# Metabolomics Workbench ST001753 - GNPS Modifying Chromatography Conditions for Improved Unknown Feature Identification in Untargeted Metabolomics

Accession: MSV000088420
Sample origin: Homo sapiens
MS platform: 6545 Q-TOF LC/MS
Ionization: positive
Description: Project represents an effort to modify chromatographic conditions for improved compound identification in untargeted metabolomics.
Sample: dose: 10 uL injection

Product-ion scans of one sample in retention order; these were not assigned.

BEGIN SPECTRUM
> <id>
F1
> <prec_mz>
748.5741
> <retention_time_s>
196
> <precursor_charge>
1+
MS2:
57.0321[7]
89.0601[4]
95.0852[4]
104.1082[15]
105.1120[5]
111.1190[6]
124.9988[3]
159.1011[5]
184.0732[100]
185.0775[22]
186.0763[23]
266.2809[5]
269.2175[4]
279.2677[6]
296.0982[6]
311.2357[5]
359.2615[10]
361.2672[7]
362.2733[4]
364.2617[28]
365.2636[4]
385.2737[99]
386.2736[17]
391.2826[6]
482.2510[4]
483.2682[6]
607.1863[12]
607.4977[11]
607.5562[9]
608.5122[8]
END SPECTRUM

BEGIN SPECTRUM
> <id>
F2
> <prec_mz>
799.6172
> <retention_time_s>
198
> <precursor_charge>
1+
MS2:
184.0729[100]
185.0784[9]
781.5536[19]
782.5664[10]
END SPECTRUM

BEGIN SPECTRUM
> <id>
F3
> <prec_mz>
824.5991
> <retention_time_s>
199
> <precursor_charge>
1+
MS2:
86.0957[5]
184.0387[3]
184.0729[100]
185.0757[5]
203.1770[5]
765.4807[7]
766.4811[7]
806.5671[42]
807.5621[9]
END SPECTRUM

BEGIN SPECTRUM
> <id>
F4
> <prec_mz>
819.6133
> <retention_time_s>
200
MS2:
184.0730[100]
185.0766[6]
198.0916[3]
760.5859[3]
761.5778[19]
819.6074[48]
END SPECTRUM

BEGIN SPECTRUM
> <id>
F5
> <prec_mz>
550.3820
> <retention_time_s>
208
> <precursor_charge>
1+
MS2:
59.0584[5]
95.0860[9]
104.1080[28]
114.0695[18]
165.0897[50]
166.0626[48]
184.0708[100]
225.0338[32]
266.0919[55]
266.3352[13]
284.1071[49]
334.1135[10]
532.3627[12]
532.3983[12]
533.3823[17]
END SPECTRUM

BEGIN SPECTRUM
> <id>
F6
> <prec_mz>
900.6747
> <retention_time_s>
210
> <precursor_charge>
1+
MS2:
105.0665[5]
184.0738[66]
780.5336[6]
783.5802[2]
786.5983[3]
787.6022[34]
788.6222[4]
832.5823[3]
837.9238[2]
900.6844[100]
END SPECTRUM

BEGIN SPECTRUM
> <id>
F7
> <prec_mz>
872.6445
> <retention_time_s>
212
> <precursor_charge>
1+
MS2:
184.0726[77]
319.2581[3]
507.3131[5]
758.5605[14]
759.5026[3]
759.5734[54]
760.5835[26]
784.5667[6]
813.4816[2]
813.6152[3]
814.5645[5]
814.6344[9]
872.6476[100]
END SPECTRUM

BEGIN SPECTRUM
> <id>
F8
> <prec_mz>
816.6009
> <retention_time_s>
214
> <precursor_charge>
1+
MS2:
184.0737[100]
185.0782[11]
758.5707[16]
759.5747[6]
816.5923[63]
END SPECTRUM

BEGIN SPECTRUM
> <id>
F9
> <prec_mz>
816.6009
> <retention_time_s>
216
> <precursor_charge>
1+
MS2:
184.0732[100]
185.0761[8]
758.5675[16]
816.5961[45]
END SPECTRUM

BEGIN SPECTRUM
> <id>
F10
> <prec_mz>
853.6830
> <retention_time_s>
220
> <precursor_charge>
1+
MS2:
86.0961[4]
184.0728[100]
185.0772[8]
186.0772[7]
229.0726[4]
372.0963[3]
795.4606[5]
795.6100[5]
796.6190[4]
836.5981[5]
853.6849[95]
END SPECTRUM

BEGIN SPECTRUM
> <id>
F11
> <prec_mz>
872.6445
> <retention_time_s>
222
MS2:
86.0923[4]
184.0730[100]
185.0759[8]
758.5750[9]
759.5741[99]
759.7587[3]
760.5812[58]
814.6115[3]
823.7131[4]
872.6517[84]
END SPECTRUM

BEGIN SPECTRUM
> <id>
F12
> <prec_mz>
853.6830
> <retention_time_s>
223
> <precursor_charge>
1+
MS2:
184.0725[100]
185.0800[5]
187.0801[7]
228.0745[4]
795.6129[9]
796.6240[13]
810.6068[4]
835.5059[3]
853.6847[95]
END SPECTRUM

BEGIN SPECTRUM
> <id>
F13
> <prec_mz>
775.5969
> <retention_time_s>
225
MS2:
56.0494[5]
114.0666[5]
124.9990[5]
184.0737[100]
185.0767[16]
186.0770[9]
371.0985[6]
385.2696[13]
386.2755[8]
387.2906[4]
392.2905[7]
757.5455[22]
758.5476[7]
775.6045[67]
END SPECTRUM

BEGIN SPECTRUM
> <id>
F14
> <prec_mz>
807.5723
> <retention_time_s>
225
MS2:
184.0735[100]
185.0768[7]
807.5732[64]
END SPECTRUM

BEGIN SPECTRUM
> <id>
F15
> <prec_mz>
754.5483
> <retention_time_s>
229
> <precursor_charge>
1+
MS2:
85.1011[3]
135.1051[3]
184.0729[100]
185.0749[8]
363.2890[11]
599.4948[5]
613.5493[13]
614.5511[6]
754.5407[81]
END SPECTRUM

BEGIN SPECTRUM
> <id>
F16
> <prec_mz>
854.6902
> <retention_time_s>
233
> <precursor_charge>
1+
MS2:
86.0964[6]
184.0737[100]
228.0817[7]
672.4940[3]
796.6220[7]
811.6040[3]
854.6973[56]
END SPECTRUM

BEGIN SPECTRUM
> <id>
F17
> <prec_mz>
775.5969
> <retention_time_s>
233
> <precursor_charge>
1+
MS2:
87.0995[4]
104.1066[5]
124.0826[3]
184.0737[100]
185.0758[14]
385.2715[11]
386.2730[4]
497.2615[3]
634.5347[4]
635.5382[4]
757.5464[7]
775.6078[71]
END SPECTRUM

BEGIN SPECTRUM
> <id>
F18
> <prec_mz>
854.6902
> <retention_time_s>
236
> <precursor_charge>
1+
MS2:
86.0952[2]
95.0854[6]
109.1016[3]
131.0841[4]
184.0731[75]
228.0837[5]
329.2597[4]
550.2501[3]
671.4918[3]
736.4351[3]
796.5864[3]
796.6237[3]
836.5989[5]
837.6198[3]
854.6951[100]
END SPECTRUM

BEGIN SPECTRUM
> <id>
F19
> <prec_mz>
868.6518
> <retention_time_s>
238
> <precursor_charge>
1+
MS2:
184.0725[60]
755.5591[8]
766.5255[6]
781.5310[3]
810.6002[100]
811.6009[25]
851.6022[3]
END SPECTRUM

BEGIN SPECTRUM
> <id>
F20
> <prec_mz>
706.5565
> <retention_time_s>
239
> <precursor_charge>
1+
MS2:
125.0039[3]
184.0730[100]
185.0764[18]
186.0773[5]
END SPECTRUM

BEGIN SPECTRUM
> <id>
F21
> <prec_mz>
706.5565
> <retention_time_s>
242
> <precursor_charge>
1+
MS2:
60.0832[4]
184.0737[100]
185.0749[6]
186.0791[8]
END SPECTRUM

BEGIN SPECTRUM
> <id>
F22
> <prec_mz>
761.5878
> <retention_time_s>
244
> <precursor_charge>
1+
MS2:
184.0733[89]
185.0766[17]
761.5881[100]
END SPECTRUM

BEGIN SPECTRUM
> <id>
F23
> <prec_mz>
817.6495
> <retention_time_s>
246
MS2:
40.9095[10]
104.1057[4]
105.1097[15]
124.9943[4]
184.0726[100]
185.0757[31]
186.0805[17]
422.1679[3]
758.5668[10]
759.5726[42]
760.5782[23]
797.5457[8]
817.6522[90]
END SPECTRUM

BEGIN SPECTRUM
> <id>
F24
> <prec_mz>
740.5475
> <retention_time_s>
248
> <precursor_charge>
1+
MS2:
57.0318[5]
71.0807[3]
147.0790[6]
184.0720[100]
193.1229[9]
313.2726[12]
341.0201[8]
361.2758[7]
362.2757[3]
599.5033[58]
599.8347[4]
599.9962[4]
600.5078[18]
722.4403[10]
740.5540[52]
END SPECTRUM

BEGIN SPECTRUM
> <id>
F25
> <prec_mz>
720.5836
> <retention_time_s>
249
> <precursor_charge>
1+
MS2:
104.1057[6]
184.0733[100]
185.0759[6]
720.5853[55]
END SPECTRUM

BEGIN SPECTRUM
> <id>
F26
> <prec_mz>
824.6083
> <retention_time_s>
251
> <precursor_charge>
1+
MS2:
86.0950[10]
87.0990[6]
125.0009[10]
184.0733[100]
185.0788[7]
243.2120[3]
765.4753[9]
782.0835[4]
806.5641[30]
807.5797[14]
824.6161[81]
END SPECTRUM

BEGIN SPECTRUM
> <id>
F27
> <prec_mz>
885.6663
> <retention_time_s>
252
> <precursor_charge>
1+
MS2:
104.1067[100]
772.5758[5]
885.6692[59]
END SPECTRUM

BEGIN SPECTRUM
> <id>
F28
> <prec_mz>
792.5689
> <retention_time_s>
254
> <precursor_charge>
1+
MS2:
184.0724[100]
185.0767[10]
186.0800[4]
187.0762[10]
224.1011[6]
651.5370[9]
774.5385[3]
END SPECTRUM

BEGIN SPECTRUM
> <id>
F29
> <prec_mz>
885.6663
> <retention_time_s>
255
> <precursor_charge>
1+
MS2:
104.1069[100]
184.0723[6]
772.5720[12]
773.5754[4]
885.6686[93]
END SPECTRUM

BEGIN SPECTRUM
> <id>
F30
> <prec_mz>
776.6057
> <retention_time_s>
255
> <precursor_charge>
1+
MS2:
135.1155[5]
184.0726[80]
185.0739[13]
186.0766[8]
187.0832[3]
371.0974[5]
385.2730[17]
392.2854[10]
393.2933[7]
526.2906[4]
637.5614[3]
718.5639[6]
758.5677[3]
776.6066[100]
END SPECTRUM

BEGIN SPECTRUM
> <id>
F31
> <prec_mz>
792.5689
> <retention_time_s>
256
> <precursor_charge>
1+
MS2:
146.9784[9]
184.0729[100]
185.0767[16]
186.0753[11]
482.3159[3]
603.5376[4]
651.5262[23]
792.5630[50]
END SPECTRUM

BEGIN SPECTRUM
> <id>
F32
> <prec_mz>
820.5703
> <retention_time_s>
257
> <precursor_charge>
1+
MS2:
128.1066[14]
184.0739[100]
185.0711[10]
554.6818[3]
636.5326[3]
637.4706[4]
638.4511[9]
669.9139[5]
675.4784[5]
761.4614[5]
761.5856[7]
762.4697[4]
762.5827[27]
802.4758[6]
803.4588[5]
820.5814[54]
END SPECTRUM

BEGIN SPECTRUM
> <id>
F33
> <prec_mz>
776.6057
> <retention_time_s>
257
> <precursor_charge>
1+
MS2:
41.0390[12]
124.9987[5]
184.0733[99]
185.0769[28]
186.0778[24]
355.0621[5]
385.2666[8]
392.2895[13]
508.2759[5]
635.5410[3]
776.6057[100]
END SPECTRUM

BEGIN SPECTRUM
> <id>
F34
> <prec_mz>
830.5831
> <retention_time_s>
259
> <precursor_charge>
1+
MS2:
45.0588[25]
104.1047[22]
146.9807[6]
184.0756[100]
228.0728[9]
228.0992[6]
328.8860[5]
341.3113[11]
368.9088[8]
478.3174[10]
536.6650[5]
645.4338[10]
647.5149[7]
717.5231[6]
718.5730[9]
772.4651[18]
772.5858[46]
786.6061[22]
812.5445[11]
812.6027[33]
813.6957[8]
816.5161[14]
END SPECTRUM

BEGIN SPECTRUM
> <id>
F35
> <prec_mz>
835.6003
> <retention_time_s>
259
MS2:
59.0740[8]
86.0955[5]
104.1064[14]
124.9996[7]
184.0734[100]
185.0749[13]
186.0736[4]
222.0904[4]
477.3095[3]
690.4970[3]
776.5325[4]
817.5974[4]
817.6313[5]
818.6126[4]
835.5992[69]
END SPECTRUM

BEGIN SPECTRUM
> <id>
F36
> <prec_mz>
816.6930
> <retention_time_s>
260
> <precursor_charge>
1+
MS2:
184.0730[100]
185.0784[6]
186.0780[4]
758.5683[61]
759.5671[11]
816.6947[23]
END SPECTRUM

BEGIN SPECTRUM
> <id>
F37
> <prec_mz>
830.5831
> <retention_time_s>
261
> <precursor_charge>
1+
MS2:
104.1047[17]
184.0730[100]
185.0744[12]
228.0782[21]
561.3461[8]
674.4423[8]
685.4742[7]
689.5528[5]
758.5176[6]
772.5866[23]
784.5316[23]
784.6799[6]
786.6039[46]
787.6187[6]
812.6030[8]
END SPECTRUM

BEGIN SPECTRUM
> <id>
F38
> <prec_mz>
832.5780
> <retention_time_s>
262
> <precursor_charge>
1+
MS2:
104.1055[24]
184.0725[100]
496.1745[6]
574.3445[14]
594.3613[3]
646.4163[5]
647.4458[5]
687.4918[16]
703.4764[8]
774.6033[15]
832.5817[83]
END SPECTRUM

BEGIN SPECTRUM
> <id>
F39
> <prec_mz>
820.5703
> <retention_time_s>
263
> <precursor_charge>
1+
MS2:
184.0726[100]
186.0717[7]
297.1635[33]
665.4662[6]
707.8537[7]
761.4496[31]
762.5819[61]
763.5996[3]
785.4067[3]
786.1157[3]
802.5362[26]
820.5656[62]
END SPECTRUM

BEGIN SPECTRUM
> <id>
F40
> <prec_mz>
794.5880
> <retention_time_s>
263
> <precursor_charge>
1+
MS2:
126.0007[6]
184.0734[97]
215.1797[3]
653.5584[8]
780.5422[3]
781.5379[3]
794.5952[100]
END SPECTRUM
